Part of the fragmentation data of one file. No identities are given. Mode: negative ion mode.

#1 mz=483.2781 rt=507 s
483.2782=100

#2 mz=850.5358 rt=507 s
850.5359=100

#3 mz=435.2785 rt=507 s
79.9572=9,179.0387=100,435.2780=5

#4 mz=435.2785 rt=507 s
79.9572=10,179.0388=100,435.2784=5

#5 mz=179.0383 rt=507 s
79.9574=69,179.0387=100

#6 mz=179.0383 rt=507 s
79.9572=60,179.0386=100

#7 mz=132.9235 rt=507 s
132.9235=100

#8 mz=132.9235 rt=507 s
115.9208=100,132.9236=9

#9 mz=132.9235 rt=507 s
115.9209=100,132.9236=9

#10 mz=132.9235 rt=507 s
115.9208=100,132.9234=9

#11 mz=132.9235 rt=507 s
115.9209=100,132.9237=9

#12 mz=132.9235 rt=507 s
115.9209=100,132.9236=9

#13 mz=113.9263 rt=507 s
97.9315=18,113.9264=100

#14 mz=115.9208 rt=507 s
99.9259=18,115.9208=100

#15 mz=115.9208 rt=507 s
99.9259=20,115.9209=100

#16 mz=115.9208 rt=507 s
99.9259=20,115.9208=100

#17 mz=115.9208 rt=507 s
99.9260=18,115.9210=100

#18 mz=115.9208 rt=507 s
99.9259=17,115.9208=100

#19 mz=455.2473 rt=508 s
99.9260=5,115.9209=100,437.2743=6,455.2514=13

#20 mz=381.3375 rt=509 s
335.3322=20,381.3378=100

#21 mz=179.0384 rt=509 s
79.9573=68,179.0387=100

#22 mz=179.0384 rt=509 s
79.9573=62,179.0386=100

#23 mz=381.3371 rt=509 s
335.3321=21,381.3378=100

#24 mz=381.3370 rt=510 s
335.3318=21,381.3374=100

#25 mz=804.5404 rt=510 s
89.0245=11,768.5643=29,804.5421=100

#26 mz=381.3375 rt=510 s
381.3375=100

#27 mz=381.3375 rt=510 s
335.3325=22,381.3382=100

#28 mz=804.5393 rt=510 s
768.5634=29,804.5414=100

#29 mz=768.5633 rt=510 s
768.5633=100

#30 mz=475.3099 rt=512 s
79.9573=97,96.9601=14,139.1127=33,219.0696=100

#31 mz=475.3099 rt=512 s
79.9573=42,96.9602=100,219.0696=51

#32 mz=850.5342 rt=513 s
96.9601=34,850.5342=100

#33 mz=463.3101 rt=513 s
79.9574=63,96.9603=12,179.0387=100

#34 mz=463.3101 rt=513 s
79.9573=100,179.0385=99

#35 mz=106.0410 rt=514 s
83.0249=9,97.9312=5,98.9391=3,99.9257=100,100.9259=12,100.9335=57,
101.9337=7,106.0410=42

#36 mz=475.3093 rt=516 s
99.9257=23,100.9258=3,100.9335=14,106.0409=4,112.9855=3,113.9261=5,
114.9340=3,115.9206=100,116.9209=12,116.9283=58,117.9189=3,117.9284=7,
132.9233=4,134.8945=5,144.9233=20,219.0694=7,399.3476=5,413.3633=72,
414.3666=21,415.3697=3,463.3096=6,475.3093=22

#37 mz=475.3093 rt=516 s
79.9572=19,96.9601=7,139.1127=7,219.0696=100,475.3023=13

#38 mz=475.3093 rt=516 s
79.9573=21,219.0696=100

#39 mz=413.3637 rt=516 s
72.9929=26,413.3643=100

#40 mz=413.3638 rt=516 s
72.9930=24,413.3639=100

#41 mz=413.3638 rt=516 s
72.9929=26,413.3642=100

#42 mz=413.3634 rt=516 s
413.3632=100

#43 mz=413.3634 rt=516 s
72.9929=12,413.3660=100

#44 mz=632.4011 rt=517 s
59.0134=4,632.4015=100

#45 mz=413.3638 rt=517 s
72.9929=13,413.3654=100

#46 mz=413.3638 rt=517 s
72.9930=12,413.3646=100

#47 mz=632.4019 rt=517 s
71.0136=11,632.4024=100

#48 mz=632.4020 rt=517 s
632.4022=100

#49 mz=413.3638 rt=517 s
72.9930=12,413.3657=100

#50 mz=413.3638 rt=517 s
72.9929=12,413.3648=100

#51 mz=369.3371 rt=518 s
323.3319=29,369.3373=100

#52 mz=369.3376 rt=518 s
323.3325=32,369.3379=100

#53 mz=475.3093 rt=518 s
79.9572=21,219.0698=100

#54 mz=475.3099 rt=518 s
79.9574=17,80.9652=2,139.1129=6,219.0699=100,475.3059=8

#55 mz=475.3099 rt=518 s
79.9574=20,219.0699=100

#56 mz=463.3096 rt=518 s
79.9571=8,96.9600=4,179.0384=100,463.3091=12

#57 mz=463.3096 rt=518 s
79.9571=10,179.0383=100,221.0851=9,463.3069=13

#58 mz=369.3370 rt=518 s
323.3319=28,369.3375=100

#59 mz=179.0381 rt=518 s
79.9573=64,179.0383=100

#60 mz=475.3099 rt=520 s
475.3099=100
